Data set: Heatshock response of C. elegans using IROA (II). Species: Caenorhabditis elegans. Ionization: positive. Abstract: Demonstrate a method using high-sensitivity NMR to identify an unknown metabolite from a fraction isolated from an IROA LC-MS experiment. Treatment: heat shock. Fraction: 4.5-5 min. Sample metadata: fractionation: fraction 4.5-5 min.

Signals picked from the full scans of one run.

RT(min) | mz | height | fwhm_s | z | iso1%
0.03 | 141.9587 | 2.5e8 | 2 | 1 | 3
0.03 | 159.9692 | 1.6e8 | 2 | 1 | 3
0.03 | 118.9427 | 7.7e7 | 2 | 1 | 1
0.03 | 136.9533 | 6.7e7 | 2 | 1 | 1
0.03 | 182.9852 | 6.1e7 | 2 | 1 | 4
0.03 | 113.9638 | 5.1e7 | 2 | 1 | 2
0.03 | 287.8888 | 2.0e7 | 2 | - | -
0.03 | 139.9634 | 1.6e7 | 2 | 1 | 3
0.03 | 164.9481 | 1.5e7 | 2 | 1 | 2
0.03 | 157.9740 | 1.0e7 | 2 | 1 | 3
0.03 | 200.9724 | 9.1e6 | 2 | - | -
0.03 | 146.9375 | 8.1e6 | 2 | - | -
0.03 | 131.9743 | 8.1e6 | 2 | - | -
0.03 | 186.9810 | 7.3e6 | 2 | 1 | 5
0.07 | 74.0965 | 3.5e7 | 7 | - | -
0.16 | 79.0179 | 1.3e7 | 12 | - | -
0.18 | 74.0965 | 2.5e7 | 5 | - | -
0.27 | 74.0965 | 2.2e7 | 7 | - | -
0.36 | 74.0965 | 1.9e7 | 3 | - | -
0.44 | 74.0965 | 1.6e7 | 1 | - | -
0.46 | 74.0965 | 1.6e7 | 7 | - | -
0.50 | 79.0179 | 1.1e7 | 8 | - | -
0.55 | 74.0965 | 1.4e7 | 2 | - | -
0.60 | 74.0965 | 1.3e7 | 3 | - | -
0.60 | 79.0179 | 1.1e7 | 4 | - | -
0.64 | 74.0965 | 1.2e7 | 4 | - | -
0.69 | 79.0179 | 1.5e7 | 2 | - | -
0.70 | 70.0127 | 9.2e6 | 5 | - | -
0.70 | 84.9597 | 1.7e7 | 2 | - | -
0.71 | 105.0033 | 4.1e7 | 1 | - | -
0.71 | 90.5259 | 2.6e7 | 2 | - | -
0.71 | 102.9703 | 4.4e7 | 2 | - | -
0.71 | 81.5206 | 1.0e7 | 2 | - | -
0.72 | 152.1853 | 1.4e7 | 5 | - | -
0.72 | 79.0179 | 6.1e7 | 2 | 1 | 1
0.72 | 146.1652 | 4.2e7 | 5 | - | -
0.72 | 153.1886 | 3.3e7 | 5 | - | -
0.72 | 147.1685 | 1.3e7 | 5 | - | -
0.73 | 151.0353 | 1.6e7 | 4 | 1 | 4
0.73 | 216.9507 | 9.0e6 | 3 | 1 | 12
0.73 | 146.0299 | 7.4e6 | 4 | 1 | 13
0.73 | 128.0193 | 9.7e7 | 3 | 1 | 3
0.73 | 125.9863 | 8.2e7 | 4 | 1 | 3
0.73 | 102.9703 | 6.6e7 | 2 | 1 | 1
0.73 | 105.0033 | 6.4e7 | 2 | 1 | 1
0.73 | 143.9969 | 4.6e7 | 4 | 1 | 3
0.73 | 120.9809 | 3.5e7 | 4 | 1 | 1
0.73 | 110.0088 | 3.2e7 | 3 | 1 | 3
0.73 | 70.0127 | 3.2e7 | 3 | - | -
0.73 | 148.9758 | 2.4e7 | 4 | 1 | 2
0.73 | 86.9928 | 2.1e7 | 3 | 1 | 14
0.73 | 132.9982 | 2.0e7 | 3 | 1 | 2
0.73 | 130.9652 | 1.7e7 | 4 | 1 | 2
0.73 | 81.5206 | 1.5e7 | 3 | - | -
0.73 | 129.0201 | 1.3e7 | 3 | 1 | 8
0.73 | 123.0139 | 1.1e7 | 3 | 1 | 17
0.73 | 106.0041 | 8.8e6 | 4 | 1 | 7
0.73 | 151.0088 | 8.2e6 | 4 | 1 | 13
0.74 | 90.5259 | 4.4e7 | 3 | - | -
0.74 | 93.1208 | 1.4e7 | 3 | - | -
0.74 | 89.1074 | 1.3e7 | 3 | - | -
0.74 | 76.0943 | 1.1e7 | 3 | - | -
0.74 | 88.0232 | 1.1e7 | 4 | - | -
0.74 | 232.9282 | 7.8e6 | 4 | 1 | 4
0.74 | 248.9005 | 7.2e6 | 4 | - | -
0.74 | 167.0128 | 6.8e6 | 4 | 1 | 5
0.74 | 147.0502 | 5.9e6 | 4 | 1 | 4
0.74 | 79.0179 | 6.4e7 | 3 | 1 | 1
0.74 | 84.9597 | 3.8e7 | 3 | - | -
0.77 | 153.1329 | 1.2e7 | 1 | - | -
0.77 | 133.0972 | 7.8e6 | 3 | 1 | 10
0.78 | 147.1128 | 1.7e7 | 3 | - | -
0.78 | 90.9767 | 1.0e7 | 1 | - | -
0.80 | 90.9767 | 2.4e7 | 2 | 1 | 1
0.80 | 226.9514 | 1.6e7 | 3 | 1 | 3
0.80 | 158.9641 | 9.2e6 | 2 | - | -
0.81 | 122.9246 | 2.2e7 | 2 | 1 | 1
0.81 | 242.9254 | 2.0e7 | 2 | 1 | 3
0.81 | 258.8994 | 1.1e7 | 2 | 1 | 4
0.81 | 106.9506 | 7.8e6 | 2 | - | -
0.81 | 139.0979 | 9.8e6 | 3 | 1 | 7
0.82 | 157.1700 | 7.0e6 | 3 | 1 | 10
0.84 | 156.0768 | 1.7e7 | 4 | - | -
0.84 | 162.0969 | 1.1e7 | 3 | 1 | 3
0.85 | 175.1190 | 1.6e8 | 3 | - | -
0.85 | 181.1390 | 9.3e7 | 3 | - | -
0.85 | 176.1223 | 4.8e7 | 3 | 1 | 15
0.85 | 180.1357 | 3.5e7 | 3 | - | -
0.85 | 106.0499 | 1.5e7 | 3 | 1 | 7
0.85 | 179.1324 | 1.1e7 | 3 | - | -
0.86 | 118.0863 | 6.7e6 | 3 | 1 | 6
0.86 | 90.0550 | 3.6e7 | 1 | - | -
0.86 | 104.1070 | 2.5e7 | 1 | - | -
0.86 | 106.0863 | 1.5e7 | 2 | 1 | 5
0.86 | 126.0220 | 1.1e7 | 3 | 1 | 8
0.86 | 189.0901 | 9.4e6 | 3 | - | -
0.87 | 184.0733 | 1.5e7 | 3 | 1 | 23
0.87 | 108.1204 | 3.6e7 | 1 | - | -
0.87 | 216.0632 | 5.9e6 | 3 | - | -
0.88 | 105.1104 | 3.4e7 | 2 | 1 | 10
0.88 | 90.0550 | 7.1e7 | 3 | 1 | 5
0.88 | 93.0651 | 2.6e7 | 3 | 1 | 6
0.88 | 91.0584 | 1.3e7 | 3 | 1 | 5
0.89 | 104.1071 | 1.6e8 | 3 | 1 | 1
0.89 | 109.1238 | 9.8e7 | 3 | 1 | 2
0.89 | 108.1205 | 5.6e7 | 3 | - | -
0.89 | 105.1104 | 4.0e7 | 3 | 1 | 2
0.89 | 107.1171 | 1.9e7 | 3 | - | -
0.89 | 147.0765 | 1.5e7 | 3 | 1 | 8
0.90 | 120.0656 | 2.9e7 | 3 | 1 | 7
0.90 | 258.1101 | 2.5e7 | 3 | - | -
0.90 | 266.1369 | 1.1e7 | 3 | 1 | 5
0.90 | 259.1134 | 9.9e6 | 3 | 1 | 21
0.90 | 124.0790 | 7.8e6 | 3 | 1 | 7
0.91 | 265.1335 | 9.6e6 | 3 | - | -
0.92 | 130.0499 | 1.2e7 | 4 | - | -
0.92 | 151.0705 | 8.8e6 | 3 | - | -
0.93 | 148.0604 | 6.5e7 | 3 | 1 | 4
0.93 | 153.0772 | 3.0e7 | 3 | - | -
0.93 | 152.0739 | 1.8e7 | 3 | - | -
0.93 | 149.0639 | 1.7e7 | 3 | 1 | 4
0.93 | 203.0526 | 9.2e6 | 4 | 1 | 22
0.94 | 235.1651 | 6.0e6 | 2 | - | -
0.95 | 118.0863 | 2.4e8 | 4 | 1 | 16
0.95 | 123.1030 | 1.0e8 | 4 | 1 | 0
0.95 | 122.0997 | 5.8e7 | 4 | - | -
0.95 | 121.0963 | 1.9e7 | 4 | - | -
0.96 | 141.9587 | 3.1e7 | 45 | - | -
0.96 | 169.1359 | 1.3e7 | 4 | - | -
0.96 | 168.1326 | 7.0e6 | 4 | - | -
0.96 | 140.0682 | 6.7e6 | 5 | 1 | 15
0.96 | 163.1158 | 6.3e6 | 4 | 1 | 20
0.97 | 162.1124 | 1.8e7 | 4 | - | -
0.99 | 163.0646 | 7.2e6 | 3 | - | -
1.00 | 132.1132 | 2.6e7 | 4 | - | -
1.00 | 137.1300 | 1.4e7 | 4 | - | -
1.00 | 115.0867 | 1.1e7 | 4 | - | -
1.00 | 159.0513 | 7.1e6 | 3 | - | -
1.00 | 133.1165 | 7.0e6 | 4 | 1 | 16
1.00 | 192.9795 | 6.0e6 | 3 | 1 | 4
1.04 | 360.1500 | 7.4e6 | 4 | - | -
1.06 | 116.0707 | 1.1e8 | 3 | - | -
1.06 | 121.0874 | 4.4e7 | 3 | - | -
1.06 | 117.0740 | 2.6e7 | 3 | 1 | 2
1.06 | 120.0841 | 1.7e7 | 3 | - | -
1.07 | 132.0768 | 1.9e7 | 3 | - | -
1.09 | 79.0179 | 9.3e6 | 16 | - | -
1.09 | 168.0962 | 1.7e7 | 3 | - | -
1.09 | 162.0761 | 1.7e7 | 3 | - | -
1.09 | 167.0929 | 6.1e6 | 2 | - | -
1.10 | 191.1026 | 7.0e6 | 3 | - | -
1.13 | 79.0179 | 1.2e7 | 19 | - | -
1.13 | 118.9427 | 1.2e7 | 52 | 1 | 1
1.17 | 74.0965 | 9.7e6 | 4 | - | -
1.21 | 74.0965 | 1.6e7 | 6 | 1 | 5
1.23 | 200.0442 | 9.1e6 | 4 | 2 | 13
1.24 | 365.1055 | 3.7e7 | 4 | 1 | 14
1.24 | 360.1501 | 1.5e7 | 4 | 1 | 13
1.24 | 211.5522 | 5.8e6 | 4 | 2 | 16
1.31 | 198.0874 | 1.3e8 | 4 | - | -
1.31 | 206.1141 | 1.1e8 | 4 | 1 | 1
1.31 | 205.1108 | 7.2e7 | 4 | - | -
1.31 | 199.0908 | 5.6e7 | 4 | 1 | 22
1.31 | 204.1075 | 2.7e7 | 4 | - | -
1.31 | 203.1041 | 5.9e6 | 4 | - | -
1.36 | 102.9703 | 1.1e7 | 27 | - | -
1.41 | 118.1227 | 9.5e6 | 4 | 1 | 7
1.46 | 85.0589 | 9.4e6 | 4 | 1 | 2
1.49 | 122.0997 | 1.0e7 | 4 | - | -
1.50 | 118.0863 | 4.4e7 | 4 | - | -
1.50 | 123.1030 | 3.7e7 | 4 | - | -
1.50 | 119.0896 | 8.5e6 | 4 | 1 | 14
1.56 | 79.0179 | 1.1e7 | 10 | - | -
1.56 | 159.9692 | 1.3e7 | 6 | - | -
1.59 | 79.0179 | 1.0e7 | 2 | - | -
1.63 | 159.9691 | 1.3e7 | 2 | - | -
1.68 | 174.9915 | 1.3e7 | 4 | 1 | 6
1.78 | 159.9691 | 1.1e7 | 12 | - | -
1.79 | 167.0927 | 9.8e6 | 4 | 1 | 5
1.82 | 79.0179 | 1.2e7 | 8 | - | -
1.82 | 90.5259 | 8.6e6 | 122 | - | -
1.82 | 130.0976 | 1.0e7 | 4 | 1 | 12
1.86 | 152.0567 | 7.9e6 | 3 | 1 | 4
1.86 | 157.0735 | 7.7e6 | 3 | 1 | 4
1.90 | 130.0595 | 1.4e7 | 3 | - | -
1.90 | 159.9692 | 1.1e7 | 2 | - | -
1.91 | 124.0394 | 1.7e7 | 3 | - | -
1.93 | 159.9691 | 1.1e7 | 2 | - | -
1.97 | 159.9691 | 1.0e7 | 3 | - | -
1.98 | 192.1595 | 6.1e6 | 4 | 1 | 8
2.02 | 159.9692 | 1.0e7 | 10 | - | -
2.07 | 79.0179 | 1.1e7 | 1 | - | -
2.12 | 130.0863 | 1.2e7 | 4 | - | -
2.12 | 79.0179 | 1.2e7 | 3 | - | -
2.17 | 79.0179 | 1.0e7 | 2 | - | -
2.19 | 129.0754 | 6.4e6 | 4 | - | -
2.23 | 84.9597 | 7.0e6 | 92 | - | -
2.24 | 139.0502 | 1.3e7 | 4 | 1 | 4
2.26 | 79.0179 | 1.0e7 | 3 | - | -
2.28 | 79.0179 | 1.2e7 | 2 | - | -
2.34 | 102.9703 | 1.2e7 | 61 | - | -
2.36 | 79.0179 | 1.1e7 | 3 | - | -
2.38 | 159.9691 | 9.3e6 | 7 | - | -
2.40 | 79.0179 | 1.0e7 | 2 | - | -
2.42 | 102.9703 | 1.2e7 | 2 | - | -
2.43 | 129.0522 | 7.3e6 | 4 | 1 | 4
2.46 | 79.0179 | 1.1e7 | 3 | - | -
2.48 | 79.0179 | 9.9e6 | 1 | - | -
2.50 | 130.0499 | 1.4e7 | 4 | 1 | 8
2.50 | 159.9691 | 8.5e6 | 5 | - | -
2.56 | 84.9597 | 7.1e6 | 6 | - | -
2.57 | 102.9703 | 1.2e7 | 13 | - | -
2.58 | 143.9969 | 8.5e6 | 170 | - | -
2.60 | 79.0179 | 1.0e7 | 2 | - | -
2.60 | 159.9692 | 9.0e6 | 6 | - | -
2.61 | 84.9597 | 7.1e6 | 12 | - | -
2.65 | 102.9703 | 1.2e7 | 2 | - | -
2.67 | 159.9691 | 8.8e6 | 3 | - | -
2.75 | 79.0179 | 1.1e7 | 3 | - | -
2.77 | 84.9597 | 7.2e6 | 8 | - | -
2.77 | 74.0965 | 6.9e6 | 66 | - | -
2.78 | 102.9703 | 1.2e7 | 6 | - | -
2.80 | 159.9692 | 9.6e6 | 35 | - | -
2.80 | 120.9809 | 6.8e6 | 160 | - | -
2.85 | 102.9703 | 1.1e7 | 46 | - | -
2.89 | 74.0965 | 6.8e6 | 6 | - | -
2.91 | 84.9597 | 6.2e6 | 22 | - | -
2.93 | 79.0179 | 7.9e6 | 10 | - | -
3.07 | 74.0965 | 6.9e6 | 11 | - | -
3.09 | 139.0502 | 4.6e7 | 5 | 1 | 1
3.09 | 121.0397 | 1.8e7 | 5 | 1 | 1
3.11 | 74.0965 | 6.9e6 | 2 | - | -
3.15 | 74.0965 | 6.6e6 | 2 | - | -
3.17 | 74.0965 | 6.9e6 | 8 | - | -
3.21 | 171.1492 | 1.3e7 | 6 | 1 | 10
3.23 | 132.1020 | 1.7e7 | 5 | - | -
3.23 | 138.1221 | 1.3e7 | 5 | 1 | 1
3.31 | 74.0965 | 6.6e6 | 2 | - | -
3.41 | 74.0965 | 6.8e6 | 1 | - | -
3.43 | 74.0965 | 6.8e6 | 3 | - | -
3.47 | 74.0965 | 6.8e6 | 2 | - | -
3.49 | 132.1020 | 1.8e7 | 5 | - | -
3.49 | 138.1221 | 1.3e7 | 5 | 1 | 1
3.53 | 74.0965 | 6.7e6 | 2 | - | -
3.55 | 74.0965 | 6.8e6 | 2 | - | -
3.57 | 74.0965 | 7.1e6 | 4 | - | -
3.59 | 118.0863 | 9.0e6 | 127 | - | -
3.64 | 74.0965 | 6.6e6 | 26 | - | -
3.65 | 191.1113 | 7.0e6 | 3 | 1 | 9
3.67 | 90.5259 | 8.0e6 | 4 | - | -
3.67 | 125.9863 | 1.5e7 | 186 | - | -
3.68 | 90.5259 | 8.3e6 | 23 | - | -
3.70 | 116.1070 | 7.8e6 | 5 | 1 | 8
3.72 | 241.1547 | 6.0e6 | 8 | - | -
3.72 | 166.0725 | 1.3e7 | 2 | 1 | 3
3.72 | 172.0925 | 1.1e7 | 2 | - | -
3.80 | 137.0459 | 5.9e7 | 3 | 1 | 16
3.80 | 142.0627 | 5.7e7 | 3 | 1 | 18
3.80 | 269.0881 | 2.1e7 | 3 | - | -
3.80 | 141.0593 | 1.9e7 | 3 | - | -
3.80 | 279.1218 | 1.8e7 | 3 | 1 | 17
3.80 | 138.0494 | 1.6e7 | 3 | 1 | 15
3.80 | 270.0917 | 1.2e7 | 3 | 1 | 22
3.80 | 278.1183 | 1.1e7 | 3 | - | -
3.80 | 291.0699 | 7.9e6 | 3 | - | -
3.80 | 301.1036 | 6.1e6 | 3 | 1 | 18
3.80 | 194.1177 | 7.4e6 | 5 | 1 | 13
3.82 | 159.1129 | 2.4e7 | 2 | - | -
3.82 | 166.1363 | 1.5e7 | 2 | - | -
3.82 | 165.1330 | 9.8e6 | 2 | - | -
3.82 | 160.1162 | 9.0e6 | 2 | - | -
3.84 | 187.1554 | 8.4e6 | 2 | - | -
3.84 | 195.1822 | 7.8e6 | 2 | - | -
3.84 | 218.1388 | 4.7e7 | 2 | - | -
3.84 | 182.0674 | 2.4e7 | 2 | - | -
3.84 | 188.0874 | 2.4e7 | 2 | - | -
3.84 | 219.1421 | 2.3e7 | 2 | 1 | 25
3.84 | 228.1722 | 2.0e7 | 2 | - | -
3.84 | 227.1688 | 1.9e7 | 2 | - | -
3.84 | 226.1655 | 9.8e6 | 2 | - | -
3.84 | 187.0841 | 9.6e6 | 2 | - | -
3.84 | 183.0707 | 8.1e6 | 3 | 1 | 16
3.86 | 180.0881 | 2.7e7 | 2 | - | -
3.86 | 187.1115 | 2.6e7 | 2 | 1 | 5
3.86 | 186.1082 | 1.4e7 | 2 | - | -
3.86 | 102.0339 | 1.2e7 | 12 | - | -
3.86 | 181.0913 | 1.0e7 | 2 | 1 | 19
3.86 | 182.9853 | 6.2e6 | 26 | 1 | 5
3.87 | 151.0965 | 2.0e7 | 2 | 1 | 7
3.87 | 196.1544 | 1.9e7 | 2 | 1 | 8
3.87 | 173.0785 | 8.7e6 | 2 | 1 | 6
3.89 | 194.1038 | 1.3e7 | 2 | 1 | 24
3.89 | 202.1303 | 9.4e6 | 2 | - | -
3.89 | 201.1270 | 6.7e6 | 2 | - | -
3.92 | 102.0339 | 1.2e7 | 4 | - | -
3.92 | 122.5472 | 6.1e6 | 20 | - | -
3.94 | 102.0339 | 1.2e7 | 1 | - | -
3.97 | 102.0339 | 1.3e7 | 3 | - | -
3.97 | 100.1122 | 9.7e6 | 3 | 1 | 6
3.97 | 263.0962 | 6.0e6 | 2 | 1 | 12
3.98 | 159.0861 | 2.0e7 | 2 | 1 | 8
3.98 | 153.0660 | 2.0e7 | 2 | 1 | 7
3.98 | 167.0129 | 1.9e7 | 23 | - | -
3.98 | 158.0828 | 7.0e6 | 2 | - | -
3.98 | 122.0966 | 6.4e6 | 3 | 1 | 8
3.98 | 154.0694 | 6.2e6 | 2 | 1 | 9
4.04 | 125.9863 | 1.0e7 | 2 | - | -
4.07 | 126.1010 | 3.5e7 | 2 | - | -
4.07 | 103.0543 | 9.9e6 | 1 | - | -
4.07 | 131.0492 | 8.0e6 | 1 | - | -
4.07 | 188.0682 | 5.8e6 | 3 | - | -
4.08 | 128.1076 | 3.6e8 | 2 | 1 | 0
4.08 | 173.1099 | 2.1e8 | 2 | - | -
4.08 | 158.0900 | 1.2e7 | 3 | - | -
4.08 | 140.0794 | 7.5e6 | 3 | - | -
4.08 | 125.0977 | 6.8e6 | 3 | - | -
4.08 | 166.0864 | 1.7e9 | 3 | - | -
4.08 | 175.1164 | 1.6e9 | 3 | 1 | 0
4.08 | 174.1132 | 8.2e8 | 3 | - | -
4.08 | 167.0896 | 7.6e8 | 3 | - | -
4.08 | 168.0929 | 1.8e8 | 3 | - | -
4.08 | 121.0842 | 1.8e8 | 3 | 1 | 0
4.08 | 127.1043 | 1.6e8 | 3 | - | -
4.08 | 169.0963 | 4.0e7 | 3 | - | -
4.08 | 172.1065 | 3.9e7 | 3 | - | -
4.08 | 122.0875 | 3.7e7 | 3 | - | -
4.08 | 170.0997 | 1.8e7 | 3 | - | -
4.08 | 149.0599 | 1.7e7 | 3 | - | -
4.08 | 171.1032 | 1.3e7 | 3 | - | -
4.08 | 209.0921 | 8.8e6 | 3 | - | -
4.08 | 157.0868 | 6.9e6 | 3 | - | -
4.08 | 150.0632 | 6.6e6 | 3 | - | -
4.08 | 219.1254 | 6.2e6 | 3 | 1 | 25
4.14 | 100.0757 | 3.1e7 | 1 | 1 | 8
4.14 | 102.0339 | 1.3e7 | 10 | - | -
4.15 | 195.1228 | 6.4e7 | 2 | 1 | 9
4.15 | 100.0757 | 4.3e7 | 2 | 1 | 6
4.15 | 240.1805 | 2.6e7 | 2 | 1 | 11
4.15 | 217.1047 | 1.7e7 | 3 | 1 | 8
4.16 | 212.1493 | 6.6e6 | 2 | 1 | 8
4.17 | 167.0129 | 1.8e7 | 24 | - | -
4.20 | 227.1414 | 3.6e7 | 3 | - | -
4.20 | 225.1348 | 1.4e7 | 2 | - | -
4.20 | 224.1314 | 9.9e6 | 3 | - | -
4.20 | 220.1181 | 1.7e8 | 3 | - | -
4.20 | 229.1481 | 1.2e8 | 3 | 1 | 0
4.20 | 228.1448 | 8.6e7 | 3 | - | -
4.20 | 221.1214 | 7.5e7 | 3 | 1 | 25
4.20 | 242.0998 | 4.7e7 | 3 | - | -
4.20 | 251.1300 | 3.2e7 | 3 | - | -
4.20 | 250.1267 | 2.3e7 | 3 | - | -
4.20 | 226.1381 | 2.2e7 | 3 | - | -
4.20 | 243.1033 | 2.1e7 | 3 | 1 | 23
4.20 | 249.1233 | 9.4e6 | 3 | - | -
4.25 | 208.1458 | 9.7e6 | 3 | - | -
4.25 | 199.1157 | 9.2e6 | 3 | - | -
4.26 | 205.1271 | 6.5e7 | 3 | 1 | 1
4.26 | 196.0970 | 5.6e7 | 3 | - | -
4.26 | 204.1238 | 3.3e7 | 3 | - | -
4.26 | 197.1003 | 2.6e7 | 3 | 1 | 25
4.27 | 203.1204 | 8.1e6 | 3 | - | -
4.29 | 163.0980 | 8.6e6 | 6 | - | -
4.30 | 160.0880 | 1.2e7 | 6 | - | -
4.30 | 159.0846 | 8.9e6 | 6 | - | -
4.30 | 179.1397 | 6.0e6 | 3 | - | -
4.30 | 171.1129 | 5.8e6 | 3 | - | -
4.31 | 309.1558 | 3.1e7 | 3 | - | -
4.31 | 311.1625 | 2.1e7 | 3 | 1 | 21
4.31 | 310.1599 | 1.5e7 | 3 | - | -
4.35 | 302.1962 | 2.4e7 | 3 | 1 | 15
4.36 | 243.1912 | 2.9e7 | 3 | 1 | 1
4.36 | 233.1578 | 1.3e7 | 3 | 1 | 27
4.36 | 232.1545 | 2.4e7 | 3 | - | -
4.36 | 242.1879 | 2.3e7 | 3 | - | -
4.36 | 241.1846 | 8.9e6 | 3 | - | -
4.41 | 102.0339 | 1.2e7 | 18 | - | -
4.41 | 165.1123 | 1.2e7 | 3 | 1 | 8
4.41 | 243.1831 | 1.0e7 | 3 | 2 | 28
4.42 | 239.1490 | 9.8e7 | 2 | 1 | 11
4.42 | 256.1755 | 5.7e7 | 2 | 1 | 11
4.42 | 157.0860 | 1.9e7 | 3 | 1 | 12
4.42 | 197.0786 | 1.0e7 | 3 | 1 | 5
4.42 | 139.0755 | 9.0e6 | 3 | 1 | 13
4.42 | 284.2068 | 3.6e7 | 2 | 1 | 13
4.42 | 261.1309 | 3.2e7 | 3 | 1 | 11
4.44 | 242.1878 | 7.3e6 | 3 | - | -
4.44 | 232.1545 | 1.8e7 | 3 | - | -
4.44 | 107.0492 | 1.3e7 | 3 | 1 | 7
4.44 | 233.1578 | 9.2e6 | 3 | 1 | 28
4.44 | 243.1912 | 8.6e6 | 3 | - | -
4.46 | 105.1007 | 1.0e7 | 3 | 1 | 12
4.46 | 104.0973 | 6.2e6 | 3 | 1 | 11
4.46 | 146.1176 | 1.0e7 | 5 | - | -
4.47 | 299.1010 | 8.1e7 | 3 | - | -
4.47 | 298.0970 | 7.9e7 | 3 | - | -
4.47 | 309.1340 | 6.9e7 | 3 | 1 | 21
4.47 | 308.1305 | 5.8e7 | 3 | - | -
4.47 | 300.1047 | 3.3e7 | 3 | 1 | 18
4.47 | 307.1272 | 2.7e7 | 3 | - | -
4.47 | 306.1237 | 1.2e7 | 3 | - | -
